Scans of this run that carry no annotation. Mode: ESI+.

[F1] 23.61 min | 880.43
341.326 (74), 353.296 (62), 493.235 (8), 567.312 (79), 579.329 (43), 619.602 (100), 636.894 (3), 637.654 (8), 845.590 (20), 863.399 (7)

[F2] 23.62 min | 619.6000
181.127 (5), 189.219 (5), 211.016 (4), 257.144 (3), 261.278 (75), 267.072 (27), 277.180 (4), 279.288 (100), 305.140 (3), 317.282 (15), 335.258 (86), 351.422 (6), 373.445 (7), 447.673 (9), 527.809 (16), 545.581 (45)

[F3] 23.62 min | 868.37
339.293 (40), 340.416 (11), 341.324 (100), 342.368 (13), 359.197 (5), 493.265 (10), 565.393 (18), 567.287 (93), 568.288 (17), 569.372 (5), 605.656 (26), 606.772 (24), 607.597 (51), 623.536 (10), 624.579 (5), 831.495 (4), 833.517 (4), 849.369 (7)

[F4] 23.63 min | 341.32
94.977 (74), 109.003 (100), 111.152 (86), 120.946 (10), 122.048 (9), 123.060 (79), 134.941 (25), 137.030 (29), 165.106 (16), 167.071 (19), 174.090 (8), 187.166 (17), 194.988 (9), 215.251 (11), 229.141 (13), 248.059 (32), 267.266 (20), 284.737 (61)

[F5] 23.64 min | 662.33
247.181 (18), 255.226 (14), 291.290 (68), 292.328 (100), 300.176 (13), 318.225 (14), 335.164 (14), 336.237 (37), 442.153 (13), 485.525 (13), 530.486 (12), 535.186 (19), 536.344 (38), 551.424 (22), 573.316 (14), 574.435 (36), 607.472 (50), 618.289 (47)

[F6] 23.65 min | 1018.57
310.227 (7), 322.348 (7), 370.445 (6), 388.262 (51), 389.370 (9), 611.368 (41), 612.473 (15), 613.526 (10), 628.739 (4), 629.374 (55), 630.385 (17), 631.369 (9), 739.314 (5), 740.314 (3), 997.935 (8), 998.560 (100), 999.539 (51), 1000.523 (33)

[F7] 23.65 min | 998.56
292.123 (6), 310.289 (16), 322.275 (22), 352.189 (6), 370.300 (23), 388.339 (100), 448.180 (3), 610.866 (6), 611.486 (97), 962.913 (3), 980.583 (21), 981.535 (6), 984.723 (3)

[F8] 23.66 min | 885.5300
341.338 (4), 342.343 (5), 353.347 (3), 354.341 (4), 393.375 (5), 569.346 (4), 570.366 (5), 601.305 (4), 607.347 (10), 619.334 (13), 620.458 (8), 659.616 (100), 660.621 (32)

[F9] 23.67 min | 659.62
319.308 (78), 320.253 (14), 341.366 (85), 342.256 (16), 353.334 (51), 361.222 (3), 363.260 (100), 364.260 (5), 375.398 (88), 376.361 (9)

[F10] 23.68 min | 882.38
341.346 (100), 342.332 (19), 353.330 (79), 354.301 (17), 371.351 (5), 493.249 (9), 567.318 (84), 568.353 (27), 569.344 (6), 579.277 (44), 580.361 (14), 619.620 (91), 620.610 (36), 621.640 (9), 637.489 (15), 845.502 (16), 846.553 (9), 863.424 (6)

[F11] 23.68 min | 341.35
94.976 (24), 96.911 (32), 107.036 (5), 108.858 (41), 111.022 (18), 117.058 (7), 122.993 (19), 137.060 (13), 138.085 (5), 138.993 (7), 150.958 (9), 163.133 (5), 165.122 (8), 187.129 (7), 201.163 (5), 249.304 (7), 285.265 (100), 286.245 (15)

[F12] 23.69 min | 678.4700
291.231 (10), 309.055 (3), 335.250 (3), 535.277 (4), 573.266 (4), 661.357 (100), 662.375 (29)

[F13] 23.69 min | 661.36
191.120 (9), 221.082 (15), 235.104 (22), 247.157 (25), 255.077 (9), 265.147 (16), 291.290 (100), 299.301 (12), 309.289 (17), 315.242 (8), 317.299 (10), 335.140 (34), 343.172 (9), 485.291 (7), 529.417 (11), 535.333 (25), 573.358 (17), 617.395 (30)

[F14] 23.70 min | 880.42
279.316 (3), 341.316 (77), 353.351 (68), 493.341 (7), 567.340 (81), 579.403 (39), 619.591 (100), 637.371 (12), 845.464 (20), 863.622 (5)

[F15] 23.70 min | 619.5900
177.096 (13), 179.167 (9), 193.241 (7), 208.957 (4), 237.233 (7), 259.301 (6), 261.261 (42), 267.154 (33), 279.289 (100), 285.052 (10), 320.288 (3), 325.250 (14), 335.375 (75), 351.271 (11), 527.679 (5), 535.685 (4), 545.542 (23), 563.565 (18)

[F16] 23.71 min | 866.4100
265.260 (3), 339.275 (75), 341.385 (84), 493.222 (6), 565.312 (47), 567.428 (96), 605.581 (100), 623.571 (24), 831.193 (7), 831.798 (5), 847.437 (5), 848.472 (3), 849.500 (14)

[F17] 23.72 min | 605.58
184.862 (5), 237.256 (9), 247.268 (82), 249.173 (6), 251.318 (4), 265.256 (100), 267.076 (41), 303.680 (8), 321.323 (40), 327.206 (20), 341.412 (100), 549.322 (5)

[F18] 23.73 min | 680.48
291.205 (4), 292.252 (4), 618.453 (3), 661.540 (28), 662.398 (100), 663.361 (37)

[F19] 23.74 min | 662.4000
220.997 (11), 235.033 (24), 247.203 (14), 264.939 (12), 279.222 (14), 291.171 (100), 292.288 (52), 299.172 (13), 309.199 (12), 335.141 (26), 336.188 (22), 529.365 (11), 535.291 (24), 536.265 (17), 573.328 (20), 574.389 (22), 617.345 (24), 618.317 (21)

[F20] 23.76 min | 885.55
341.338 (5), 342.341 (6), 353.363 (4), 354.408 (4), 393.307 (5), 569.428 (4), 570.363 (4), 601.341 (4), 607.478 (9), 619.364 (15), 620.562 (8), 621.648 (4), 622.645 (3), 659.604 (100), 660.679 (33)

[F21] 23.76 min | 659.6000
319.312 (55), 341.233 (63), 342.351 (18), 353.330 (57), 354.343 (4), 363.364 (39), 364.311 (7), 375.313 (100), 376.348 (13)

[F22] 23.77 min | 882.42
341.379 (100), 353.348 (78), 354.354 (17), 493.270 (8), 567.312 (90), 568.360 (31), 569.452 (8), 579.307 (44), 580.343 (15), 619.588 (90), 620.657 (45), 621.727 (9), 637.322 (14), 638.460 (5), 845.538 (20), 846.507 (10), 863.432 (8), 864.588 (5)

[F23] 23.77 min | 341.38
95.045 (22), 96.880 (31), 102.998 (6), 109.040 (59), 110.952 (25), 123.114 (47), 125.009 (6), 135.064 (6), 137.107 (14), 151.104 (14), 187.209 (8), 201.247 (7), 215.143 (6), 249.218 (13), 267.271 (16), 268.332 (5), 285.327 (100), 286.225 (12)

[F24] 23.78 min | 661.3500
221.007 (10), 234.992 (14), 247.252 (20), 255.158 (12), 265.159 (10), 279.166 (6), 291.321 (100), 299.128 (12), 309.108 (9), 317.298 (8), 335.176 (24), 343.315 (14), 397.356 (7), 402.954 (6), 441.346 (7), 535.336 (24), 573.312 (22), 617.453 (31)

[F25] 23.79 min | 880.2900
341.312 (73), 353.349 (60), 493.317 (5), 565.362 (3), 567.304 (76), 579.291 (39), 617.620 (4), 619.654 (100), 636.770 (3), 637.632 (8), 845.491 (18), 863.443 (6)

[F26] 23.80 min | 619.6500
179.150 (4), 191.149 (17), 193.239 (5), 219.023 (4), 223.235 (9), 229.257 (6), 261.268 (38), 267.047 (23), 279.311 (100), 293.213 (7), 317.291 (14), 325.360 (14), 335.371 (73), 341.380 (49), 419.292 (7), 527.528 (10), 544.539 (10), 545.566 (20)

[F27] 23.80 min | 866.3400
265.321 (3), 339.398 (72), 341.361 (98), 357.247 (3), 493.306 (11), 565.333 (44), 567.296 (99), 605.574 (100), 623.663 (16), 831.635 (10), 849.401 (13)

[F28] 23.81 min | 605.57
177.024 (5), 191.155 (3), 193.156 (6), 209.018 (4), 215.049 (7), 247.231 (30), 265.333 (88), 267.304 (10), 321.285 (13), 323.282 (4), 341.304 (100), 531.555 (10), 549.517 (3)

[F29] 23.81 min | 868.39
339.328 (66), 340.316 (13), 341.327 (100), 342.359 (18), 493.198 (8), 565.300 (33), 566.324 (11), 567.351 (91), 568.381 (22), 569.435 (6), 605.590 (59), 606.589 (31), 607.672 (24), 623.476 (16), 624.579 (6), 831.461 (7), 849.495 (11), 850.518 (4)

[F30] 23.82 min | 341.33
94.983 (99), 96.997 (88), 99.044 (13), 102.905 (16), 109.006 (100), 110.948 (76), 123.102 (96), 137.052 (67), 149.039 (25), 151.148 (32), 163.186 (15), 187.128 (28), 228.977 (14), 248.297 (54), 249.305 (24), 265.298 (29), 267.275 (48), 284.757 (61)

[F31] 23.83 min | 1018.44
310.262 (7), 322.316 (5), 370.272 (8), 388.262 (58), 389.369 (7), 611.430 (39), 612.397 (16), 613.448 (11), 629.378 (56), 630.406 (18), 631.486 (12), 998.452 (100), 999.497 (52), 1000.504 (39)

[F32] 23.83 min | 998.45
292.216 (8), 304.353 (4), 310.324 (16), 322.288 (26), 352.174 (8), 369.828 (6), 370.434 (12), 388.191 (100), 448.049 (5), 611.426 (99), 721.522 (3), 980.539 (33)

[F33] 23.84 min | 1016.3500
388.336 (45), 609.361 (14), 611.540 (34), 627.167 (15), 629.296 (36), 735.845 (16), 736.458 (21), 737.390 (21), 893.682 (17), 894.567 (94), 895.540 (83), 896.617 (13), 968.542 (18), 969.415 (12), 982.551 (16), 996.488 (32), 997.540 (24), 998.563 (100)

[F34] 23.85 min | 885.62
341.350 (4), 342.408 (5), 353.352 (3), 354.328 (4), 393.359 (5), 569.346 (3), 570.412 (4), 601.346 (4), 607.316 (9), 619.376 (15), 620.536 (8), 622.678 (3), 657.607 (7), 659.553 (100), 660.596 (30)

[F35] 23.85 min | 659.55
319.349 (59), 320.386 (10), 340.801 (5), 341.401 (76), 342.307 (10), 353.406 (53), 362.706 (7), 363.405 (86), 364.390 (16), 375.253 (100)

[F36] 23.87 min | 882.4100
341.293 (100), 342.316 (22), 353.337 (76), 354.311 (19), 493.270 (8), 567.311 (93), 568.337 (28), 569.341 (6), 579.316 (48), 580.281 (16), 619.568 (86), 620.576 (45), 621.648 (11), 637.457 (13), 638.575 (5), 845.543 (18), 846.582 (10), 863.393 (7)

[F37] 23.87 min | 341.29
95.014 (26), 96.941 (18), 109.047 (54), 110.995 (18), 117.028 (6), 120.979 (5), 123.087 (24), 137.079 (25), 138.967 (4), 145.098 (5), 151.059 (12), 164.997 (6), 173.000 (8), 192.992 (7), 215.162 (6), 247.197 (5), 249.292 (16), 285.259 (100)

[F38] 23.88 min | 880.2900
339.335 (8), 341.292 (86), 353.274 (72), 371.311 (4), 493.286 (6), 565.299 (10), 567.307 (84), 579.343 (47), 617.561 (14), 619.526 (100), 635.524 (8), 636.629 (5), 637.655 (8), 843.532 (5), 844.835 (5), 845.675 (16), 861.432 (4), 863.463 (6)

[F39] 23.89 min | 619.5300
179.157 (8), 191.102 (21), 203.140 (5), 207.226 (5), 219.219 (14), 237.043 (12), 261.288 (58), 279.333 (100), 280.179 (5), 291.315 (8), 319.277 (9), 353.765 (23), 372.326 (9), 389.241 (6), 390.813 (6), 440.023 (4), 544.620 (26), 545.622 (50)

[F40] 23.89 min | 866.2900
265.205 (3), 339.320 (77), 341.334 (93), 357.283 (4), 493.319 (9), 565.312 (45), 567.319 (98), 605.583 (100), 622.894 (5), 623.622 (15), 831.523 (12), 849.398 (14)

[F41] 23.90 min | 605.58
207.102 (8), 247.102 (34), 249.261 (5), 265.303 (100), 267.210 (21), 285.336 (7), 303.349 (6), 321.254 (17), 341.365 (66), 447.706 (3), 531.460 (16)

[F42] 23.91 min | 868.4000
339.349 (69), 341.350 (100), 342.345 (18), 493.341 (8), 565.303 (36), 566.348 (10), 567.331 (88), 568.375 (26), 569.438 (7), 605.600 (65), 606.643 (28), 607.563 (14), 623.456 (18), 624.425 (6), 831.497 (9), 832.608 (5), 849.407 (12), 850.425 (5)

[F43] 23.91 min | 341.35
95.026 (27), 97.029 (13), 106.981 (8), 109.018 (31), 111.000 (12), 123.046 (34), 123.982 (7), 124.980 (6), 135.120 (14), 137.069 (18), 149.164 (6), 151.158 (9), 191.133 (5), 207.163 (7), 249.243 (6), 266.108 (47), 267.270 (16), 285.308 (100)

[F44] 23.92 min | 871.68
341.381 (6), 342.364 (5), 379.402 (5), 569.336 (4), 587.470 (3), 605.372 (15), 606.382 (4), 607.395 (14), 608.464 (4), 645.567 (100), 646.570 (27)

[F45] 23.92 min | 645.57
305.286 (31), 306.344 (8), 307.290 (7), 339.385 (31), 340.380 (9), 341.355 (100), 342.169 (24), 361.357 (96), 362.360 (6), 363.301 (77), 364.429 (7), 609.723 (3)

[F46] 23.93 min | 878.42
339.363 (51), 353.382 (48), 355.432 (14), 371.239 (5), 565.324 (62), 577.468 (19), 578.646 (10), 579.497 (50), 603.554 (9), 604.725 (4), 617.572 (100), 635.589 (57), 843.612 (22), 859.639 (3), 861.465 (16)

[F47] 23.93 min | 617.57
178.937 (12), 191.131 (36), 251.239 (23), 265.304 (35), 283.354 (7), 321.296 (7), 331.247 (7), 335.388 (15), 339.419 (11), 353.378 (38), 357.280 (9), 377.696 (50), 507.524 (14), 519.364 (15), 543.540 (100), 555.705 (11), 561.699 (15), 599.574 (27)

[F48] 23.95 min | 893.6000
609.342 (51), 610.438 (17), 611.398 (100), 612.471 (33)

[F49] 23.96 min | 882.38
341.333 (100), 342.323 (24), 353.327 (80), 354.329 (21), 493.306 (9), 567.307 (92), 568.323 (29), 569.353 (6), 579.286 (40), 580.359 (11), 619.606 (83), 620.617 (36), 621.659 (6), 637.466 (14), 638.554 (5), 845.478 (21), 846.473 (11), 863.513 (9)

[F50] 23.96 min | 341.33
94.948 (60), 97.006 (34), 109.079 (100), 111.064 (63), 116.989 (11), 123.138 (70), 124.021 (11), 124.947 (27), 137.090 (81), 137.995 (12), 165.117 (24), 177.179 (15), 179.145 (19), 201.152 (20), 215.079 (11), 229.242 (17), 267.302 (69), 286.343 (27)

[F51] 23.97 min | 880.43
339.279 (16), 341.355 (79), 353.325 (79), 355.360 (7), 493.241 (7), 565.319 (25), 566.458 (8), 567.367 (81), 579.303 (49), 617.530 (24), 618.660 (15), 619.627 (100), 635.518 (20), 636.720 (9), 637.551 (8), 843.476 (6), 845.629 (17), 863.529 (7)

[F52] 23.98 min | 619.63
177.094 (14), 191.175 (34), 223.133 (6), 237.161 (14), 251.190 (7), 261.284 (42), 265.090 (9), 266.997 (11), 279.277 (100), 280.188 (6), 335.274 (49), 341.417 (56), 354.687 (7), 355.429 (7), 403.320 (10), 544.632 (23), 545.776 (51), 600.653 (10)

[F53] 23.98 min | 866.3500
339.313 (81), 341.327 (98), 357.270 (4), 493.351 (7), 565.316 (48), 567.337 (100), 603.571 (4), 605.000 (11), 605.619 (90), 621.518 (3), 622.798 (5), 623.578 (18), 831.452 (10), 849.448 (15)

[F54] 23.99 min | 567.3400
191.019 (7), 249.241 (5), 265.008 (8), 267.302 (23), 285.245 (34), 341.386 (100), 383.331 (15), 531.215 (5), 549.122 (4)

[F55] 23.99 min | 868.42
339.338 (72), 340.385 (18), 341.372 (100), 342.341 (21), 493.307 (6), 565.284 (40), 566.362 (11), 567.359 (89), 568.346 (27), 569.394 (8), 605.591 (72), 606.599 (31), 607.632 (9), 623.357 (20), 624.508 (9), 831.498 (7), 849.508 (10), 850.414 (7)

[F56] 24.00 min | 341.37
94.924 (20), 96.995 (13), 103.019 (8), 106.921 (9), 109.007 (47), 111.072 (27), 121.069 (11), 123.029 (25), 125.078 (13), 136.958 (20), 148.975 (9), 201.125 (9), 248.258 (17), 265.243 (9), 266.293 (61), 267.231 (12), 285.260 (100), 286.232 (22)

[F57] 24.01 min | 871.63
341.276 (6), 342.299 (6), 379.304 (4), 568.388 (4), 569.393 (4), 570.398 (4), 587.400 (3), 605.370 (15), 606.489 (4), 607.394 (12), 608.525 (5), 645.563 (100), 646.560 (31)

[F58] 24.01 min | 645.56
305.205 (35), 306.164 (8), 325.238 (4), 339.422 (27), 340.703 (12), 342.303 (17), 361.357 (100), 362.265 (22), 363.244 (41), 364.425 (13)

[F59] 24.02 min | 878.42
337.270 (5), 339.326 (45), 353.392 (48), 355.366 (14), 491.322 (3), 565.328 (73), 577.449 (10), 579.259 (48), 603.516 (6), 617.626 (100), 635.506 (52), 843.559 (22), 859.690 (3), 861.491 (11)

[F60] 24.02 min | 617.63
175.206 (11), 184.910 (13), 191.083 (18), 261.329 (22), 263.313 (15), 265.240 (85), 279.267 (40), 306.900 (13), 321.395 (14), 335.259 (16), 339.366 (51), 353.328 (54), 355.233 (33), 439.713 (17), 521.335 (18), 543.543 (100), 561.846 (34), 581.653 (9)

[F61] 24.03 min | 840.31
313.385 (42), 341.320 (68), 465.333 (7), 493.339 (5), 539.321 (45), 567.296 (38), 579.534 (100), 583.326 (4), 596.870 (8), 645.256 (9), 667.482 (10), 668.686 (4), 805.502 (5), 821.434 (5), 822.509 (4)

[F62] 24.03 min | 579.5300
221.134 (8), 239.175 (90), 249.182 (65), 267.174 (100), 325.776 (10), 341.411 (14)

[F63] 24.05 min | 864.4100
339.388 (57), 563.498 (16), 565.391 (100), 585.564 (17), 603.580 (68), 606.410 (17), 621.488 (17), 687.482 (20), 691.082 (17), 724.929 (16), 729.339 (14), 801.569 (18), 803.333 (21), 842.568 (30), 844.808 (17), 845.458 (90), 846.525 (75), 847.613 (19)

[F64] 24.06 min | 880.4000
339.300 (38), 340.270 (10), 341.347 (81), 353.293 (94), 354.406 (9), 355.428 (14), 565.376 (51), 566.455 (13), 567.416 (77), 579.347 (61), 617.614 (51), 618.732 (31), 619.721 (100), 635.541 (35), 636.576 (13), 637.592 (13), 843.462 (14), 845.519 (21)

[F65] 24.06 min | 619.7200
193.150 (13), 237.226 (12), 251.192 (10), 261.286 (40), 263.102 (8), 265.252 (24), 276.273 (13), 279.338 (67), 318.748 (10), 335.409 (89), 341.405 (100), 353.373 (8), 354.360 (14), 356.344 (8), 543.677 (12), 544.566 (27), 545.679 (30), 582.392 (7)

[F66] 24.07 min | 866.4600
339.335 (83), 341.251 (100), 357.276 (4), 493.302 (8), 565.302 (55), 566.681 (9), 567.471 (92), 583.279 (5), 603.531 (9), 604.659 (5), 605.571 (93), 621.601 (8), 622.774 (7), 623.590 (17), 830.876 (5), 831.662 (7), 848.798 (5), 849.561 (12)

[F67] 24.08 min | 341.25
94.936 (37), 97.000 (25), 98.994 (6), 102.998 (7), 109.041 (58), 111.013 (29), 112.938 (6), 123.059 (36), 137.081 (25), 149.082 (9), 150.009 (7), 151.031 (8), 205.004 (8), 206.914 (7), 215.183 (9), 229.128 (7), 267.040 (36), 285.183 (100)

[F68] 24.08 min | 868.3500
339.314 (74), 340.348 (21), 341.320 (100), 342.334 (20), 493.345 (7), 565.292 (38), 566.348 (13), 567.374 (89), 568.371 (29), 569.307 (6), 605.587 (66), 606.614 (27), 607.590 (8), 622.896 (5), 623.501 (14), 624.596 (7), 831.522 (10), 849.486 (12)

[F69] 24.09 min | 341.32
95.021 (20), 97.079 (14), 102.949 (7), 108.975 (52), 111.103 (18), 122.944 (35), 125.021 (8), 136.133 (8), 137.142 (16), 149.129 (15), 151.026 (8), 164.975 (13), 215.249 (7), 248.305 (19), 266.271 (34), 267.268 (24), 285.246 (100), 286.217 (17)

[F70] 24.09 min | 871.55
339.327 (3), 341.329 (9), 342.387 (6), 379.339 (6), 568.376 (5), 569.347 (6), 570.360 (4), 587.360 (5), 605.347 (17), 606.469 (7), 607.387 (12), 608.506 (7), 643.583 (10), 645.530 (100), 646.654 (28)

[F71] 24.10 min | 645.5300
305.206 (52), 339.391 (44), 361.364 (100), 362.260 (14), 363.368 (70), 364.370 (14)

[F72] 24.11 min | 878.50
337.409 (5), 339.312 (53), 353.295 (50), 355.417 (14), 371.351 (5), 491.306 (5), 565.338 (72), 577.576 (11), 579.310 (42), 617.631 (100), 635.481 (55), 843.504 (28), 860.852 (5), 861.640 (13)

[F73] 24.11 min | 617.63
191.060 (10), 247.311 (10), 261.263 (19), 265.317 (76), 279.303 (42), 303.353 (9), 319.110 (19), 335.123 (33), 339.403 (49), 341.391 (7), 353.295 (18), 355.373 (24), 445.216 (8), 463.553 (10), 519.533 (8), 525.579 (66), 543.556 (100), 561.476 (7)

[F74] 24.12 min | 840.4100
313.320 (49), 341.372 (66), 465.329 (5), 493.212 (4), 539.299 (55), 567.412 (43), 577.555 (4), 579.546 (100), 583.320 (7), 596.453 (3), 597.114 (6), 645.174 (4), 805.327 (6)

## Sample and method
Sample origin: Prochlorococcus marinus
Mass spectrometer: LTQ XL
Preparation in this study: Total lipid extract of culture; LTQ XL mass spectrometry, positive ion mode.
Strain: MIT 9215
Extract: total lipid extract
Material: culture cells
Method: LTQ XL, positive mode
Study: Prochlorococcus marinus str. MIT 9215 TLE positive mode
